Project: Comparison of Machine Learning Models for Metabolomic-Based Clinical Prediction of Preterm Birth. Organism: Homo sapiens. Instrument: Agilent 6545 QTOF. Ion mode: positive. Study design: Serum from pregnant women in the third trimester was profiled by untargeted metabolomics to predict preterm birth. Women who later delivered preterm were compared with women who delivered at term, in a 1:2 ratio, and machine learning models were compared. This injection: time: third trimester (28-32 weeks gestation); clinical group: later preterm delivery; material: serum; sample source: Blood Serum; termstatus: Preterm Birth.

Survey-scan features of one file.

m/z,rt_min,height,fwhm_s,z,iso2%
291.052,5.86,3.4e3,4,-,-
99.080,5.86,6.2e3,7,1,-
375.235,5.87,3.2e3,8,-,-
135.555,5.89,9.9e3,9,-,-
131.002,5.89,6.1e3,8,-,-
130.123,5.91,1.3e4,3,1,-
221.115,5.91,2.3e4,3,1,-
193.131,5.91,9.2e3,3,1,-
239.125,5.91,3.6e3,5,-,-
207.099,5.91,3.5e3,11,-,-
171.149,5.92,1.1e4,3,1,-
311.155,5.93,9.0e3,3,1,-
199.131,5.95,2.0e4,3,1,-
233.079,5.95,2.9e4,3,1,-
285.167,5.95,1.1e4,4,1,-
419.261,5.99,5.7e3,8,1,-
243.157,6.00,4.3e3,5,1,-
325.171,6.01,3.5e4,3,1,3
463.287,6.05,6.9e3,9,1,-
213.110,6.06,7.5e3,4,1,-
199.131,6.08,1.7e5,4,1,-
269.136,6.09,2.5e4,4,1,-
283.151,6.13,3.4e3,4,1,-
507.313,6.14,6.3e3,8,1,-
204.100,6.16,3.4e3,3,1,-
213.110,6.17,1.1e4,4,1,-
551.339,6.21,5.2e3,8,1,-
595.365,6.27,4.3e3,8,1,-
221.115,6.27,4.2e3,4,1,-
205.131,6.28,7.6e3,3,1,-
144.138,6.29,3.6e3,3,-,-
269.136,6.29,2.2e4,3,1,-
639.391,6.32,3.1e3,8,1,-
180.102,6.44,1.4e4,3,1,-
389.250,6.44,6.4e3,6,1,-
315.178,6.45,5.6e4,5,1,1
191.104,6.55,3.9e3,16,-,-
237.146,6.56,5.2e3,9,1,-
194.118,6.58,4.7e4,3,1,1
521.329,6.58,3.8e3,9,1,-
